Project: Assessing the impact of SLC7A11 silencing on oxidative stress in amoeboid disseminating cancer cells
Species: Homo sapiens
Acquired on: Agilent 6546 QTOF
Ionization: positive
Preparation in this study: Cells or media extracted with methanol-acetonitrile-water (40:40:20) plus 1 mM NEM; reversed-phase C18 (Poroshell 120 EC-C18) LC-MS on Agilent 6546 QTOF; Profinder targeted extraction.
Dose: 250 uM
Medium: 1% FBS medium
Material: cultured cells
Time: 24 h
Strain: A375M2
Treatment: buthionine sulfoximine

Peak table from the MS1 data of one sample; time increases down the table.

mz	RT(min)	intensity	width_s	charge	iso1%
790.250	16.79	5.4e3	7	-	-
785.272	16.79	5.2e3	9	1	46
287.084	16.81	1.8e4	6	1	19
447.123	16.81	1.3e4	6	1	26
429.076	16.81	1.2e4	5	1	33
451.058	16.81	8.9e3	5	1	43
388.092	16.82	1.7e4	6	1	34
105.033	16.82	1.3e4	4	-	-
273.223	16.82	5.6e3	6	-	-
268.274	16.82	5.6e3	5	-	-
172.168	16.82	5.1e3	12	-	-
898.317	16.84	1.2e4	7	1	67
299.181	16.86	1.2e4	5	1	17
628.197	16.86	5.4e3	5	-	-
348.324	16.87	8.8e3	5	-	-
100.075	16.87	6.1e3	25	-	-
569.380	16.89	5.8e3	9	-	-
245.077	16.89	5.7e3	5	-	-
149.022	16.91	6.4e3	8	-	-
340.355	16.92	2.5e4	6	1	29
256.262	16.92	7.2e3	6	-	-
348.988	16.92	6.3e3	10	-	-
619.196	16.92	5.9e3	7	1	41
350.986	16.92	5.5e3	9	-	-
334.181	16.94	7.9e3	9	-	-
417.117	16.94	5.0e3	6	-	-
417.141	16.96	3.0e4	6	1	25
419.158	16.96	1.9e4	7	1	25
282.278	16.96	1.7e4	5	1	23
293.173	16.96	1.3e4	6	1	24
395.160	16.96	1.2e4	6	-	-
326.376	16.96	1.2e4	13	-	-
191.106	16.96	8.4e3	5	-	-
346.309	16.96	8.3e3	5	-	-
153.054	16.96	8.0e3	6	-	-
300.288	16.96	7.9e3	5	-	-
397.175	16.96	7.4e3	6	-	-
423.135	16.96	6.3e3	5	-	-
553.091	16.96	6.3e3	6	-	-
349.137	16.97	9.5e3	6	-	-
538.443	16.97	8.1e3	5	-	-
643.342	16.97	7.5e3	5	-	-
111.043	16.97	7.2e3	6	-	-
272.293	16.97	5.4e3	5	-	-
419.171	16.99	1.2e4	9	1	34
264.897	16.99	9.7e3	179	-	-
345.226	16.99	8.0e3	8	-	-
218.116	16.99	6.5e3	9	-	-
516.283	16.99	5.1e3	14	-	-
190.121	16.99	5.1e3	6	-	-
403.197	17.01	2.7e4	9	1	29
232.111	17.01	1.8e4	6	1	25
383.181	17.01	8.5e3	10	-	-
587.300	17.01	6.1e3	14	-	-
381.216	17.01	5.2e3	11	-	-
338.260	17.02	8.8e3	5	-	-
342.372	17.04	3.2e4	5	1	21
515.280	17.04	1.7e4	18	-	-
290.282	17.04	9.2e3	4	-	-
571.361	17.06	6.6e3	33	1	43
621.415	17.06	5.7e3	15	1	53
347.205	17.07	8.0e3	6	-	-
385.160	17.07	7.1e3	4	-	-
288.920	17.07	5.6e3	148	-	-
469.159	17.09	7.7e3	6	-	-
453.186	17.11	3.2e4	5	1	28
340.356	17.11	3.2e4	5	1	29
374.324	17.11	2.7e4	5	1	26
209.153	17.11	1.3e4	6	-	-
277.176	17.11	8.4e3	9	-	-
231.135	17.11	7.4e3	7	-	-
773.271	17.12	3.1e4	10	1	45
789.245	17.12	1.2e4	6	1	55
103.955	17.14	3.3e4	319	-	-
429.181	17.14	1.3e4	6	1	39
449.146	17.14	1.3e4	6	1	26
498.169	17.14	5.7e3	5	-	-
537.207	17.14	5.7e3	7	1	43
393.307	17.16	1.8e4	7	1	25
371.325	17.16	1.6e4	6	1	26
268.262	17.16	8.4e3	6	-	-
427.165	17.16	5.9e3	5	-	-
409.280	17.16	5.7e3	6	-	-
365.312	17.17	2.7e4	6	1	34
316.319	17.17	1.9e4	4	1	24
343.330	17.17	7.5e3	6	-	-
338.261	17.19	1.0e4	5	1	26
372.309	17.19	5.1e3	4	-	-
513.264	17.21	6.5e3	13	1	41
213.249	17.22	7.1e3	5	-	-
304.571	17.22	5.4e3	4	3	40
304.550	17.22	5.3e3	4	-	-
264.267	17.24	5.4e3	7	-	-
242.294	17.26	3.1e4	10	-	-
380.254	17.26	9.4e3	6	1	36
514.144	17.26	7.2e3	8	1	49
456.197	17.26	6.6e3	4	-	-
569.380	17.26	6.5e3	10	1	47
402.235	17.26	6.0e3	7	-	-
515.549	17.27	1.7e4	4	1	37
